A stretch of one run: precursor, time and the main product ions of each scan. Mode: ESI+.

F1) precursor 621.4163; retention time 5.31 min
peak_list:
  204.9729: 9
  206.9677: 9
  247.9321: 10
  331.9476: 15
  334.9328: 10
  371.9670: 12
  373.9606: 10
  391.9837: 10
  393.9718: 26
  395.9657: 10
  413.9716: 11
  455.9895: 24
  457.9843: 10
  476.0016: 37
  477.9903: 29
  540.0070: 100
  558.0154: 36
  621.4121: 23

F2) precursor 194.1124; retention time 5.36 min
peak_list:
  98.0587: 11
  107.0506: 32
  133.0645: 6
  135.0429: 100
  135.0732: 5
  136.0472: 10
  152.9509: 5

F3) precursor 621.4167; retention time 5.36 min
peak_list:
  186.9688: 15
  289.9426: 21
  331.9540: 15
  349.9544: 13
  351.9604: 13
  393.9689: 29
  414.9725: 18
  415.9729: 47
  455.9871: 20
  457.9807: 23
  475.9948: 37
  477.9920: 42
  479.0099: 13
  540.0095: 100
  541.0219: 25
  558.0164: 23
  559.0134: 13
  621.4211: 31

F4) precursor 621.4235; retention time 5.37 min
peak_list:
  125.9925: 12
  329.9576: 12
  331.9510: 24
  348.9438: 9
  353.9562: 14
  393.9709: 32
  395.9699: 21
  413.9818: 10
  415.9742: 18
  416.9609: 10
  456.0000: 27
  475.9955: 23
  477.9853: 39
  478.9870: 10
  540.0059: 100
  541.0125: 12
  558.0176: 23
  621.4251: 17

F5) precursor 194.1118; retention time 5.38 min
peak_list:
  79.0531: 8
  98.0592: 12
  99.9860: 9
  105.0455: 8
  107.0480: 80
  121.0744: 6
  135.0435: 100
  136.0506: 15
  144.0241: 14
  150.9346: 7
  177.0527: 7
  192.1667: 6

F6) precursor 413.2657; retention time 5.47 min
peak_list:
  80.9491: 6
  86.0957: 9
  90.9773: 8
  107.0834: 8
  119.0864: 13
  212.9259: 4
  242.7889: 5
  263.2087: 8
  295.1957: 6
  331.2132: 5
  377.2611: 5
  411.2429: 6
  413.2652: 100

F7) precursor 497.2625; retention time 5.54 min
peak_list:
  83.0611: 22
  104.0562: 7
  124.9912: 10
  136.9924: 6
  152.9878: 5
  161.0661: 6
  162.9863: 6
  184.0731: 12
  185.0090: 5
  203.0200: 6
  232.0256: 5
  253.0730: 5
  386.6881: 6
  437.1965: 100
  438.1977: 36
  442.0917: 5
  453.1578: 5
  492.2171: 6

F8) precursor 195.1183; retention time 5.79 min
peak_list:
  89.0368: 8
  107.0488: 56
  109.1096: 7
  114.0526: 6
  125.9635: 5
  134.9235: 4
  135.0422: 100
  136.0504: 9
  149.0466: 5
  150.1136: 8

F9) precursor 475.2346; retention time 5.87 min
peak_list:
  80.9484: 38
  128.9544: 20
  165.0105: 10
  188.9177: 10
  258.0469: 10
  276.1201: 12
  281.0554: 10
  301.0531: 16
  314.9247: 17
  335.1551: 10
  350.9422: 10
  356.8500: 14
  357.8134: 11
  413.2341: 21
  432.2514: 10
  437.2652: 100
  438.2639: 9
  449.2541: 14

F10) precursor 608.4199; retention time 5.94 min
peak_list:
  195.1411: 4
  207.1380: 4
  321.2582: 4
  339.2688: 8
  357.2780: 100
  358.2822: 30
  359.2904: 4
  403.2731: 4
  412.2667: 3
  415.2820: 5
  421.2845: 3
  431.2470: 14
  432.2499: 3
  449.2589: 37
  450.2605: 7
  467.2709: 16
  468.2794: 3

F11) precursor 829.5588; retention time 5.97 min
peak_list:
  184.0732: 30
  415.2840: 11
  416.2947: 3
  435.2468: 3
  437.1941: 42
  437.2632: 100
  438.1949: 13
  438.2692: 43
  439.2639: 6
  829.5535: 7

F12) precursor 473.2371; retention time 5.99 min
peak_list:
  80.9488: 90
  82.9430: 33
  110.0610: 14
  152.0663: 11
  180.9579: 12
  363.1729: 11
  373.1917: 12
  392.1591: 10
  398.6985: 11
  413.2316: 21
  415.2824: 21
  416.2841: 14
  419.2611: 16
  431.2430: 16
  434.2928: 17
  437.2633: 100
  438.2683: 30
  449.2574: 39

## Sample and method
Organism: Cutibacterium acnes
Mass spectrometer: maXis
Medium: fecal culture medium with bile salts
Time: 72 h anaerobic incubation
Extract: methanol
Strain: Propionibacterium acnes HL059PA2
Method: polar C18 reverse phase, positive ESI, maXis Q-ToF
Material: bacterial culture
Data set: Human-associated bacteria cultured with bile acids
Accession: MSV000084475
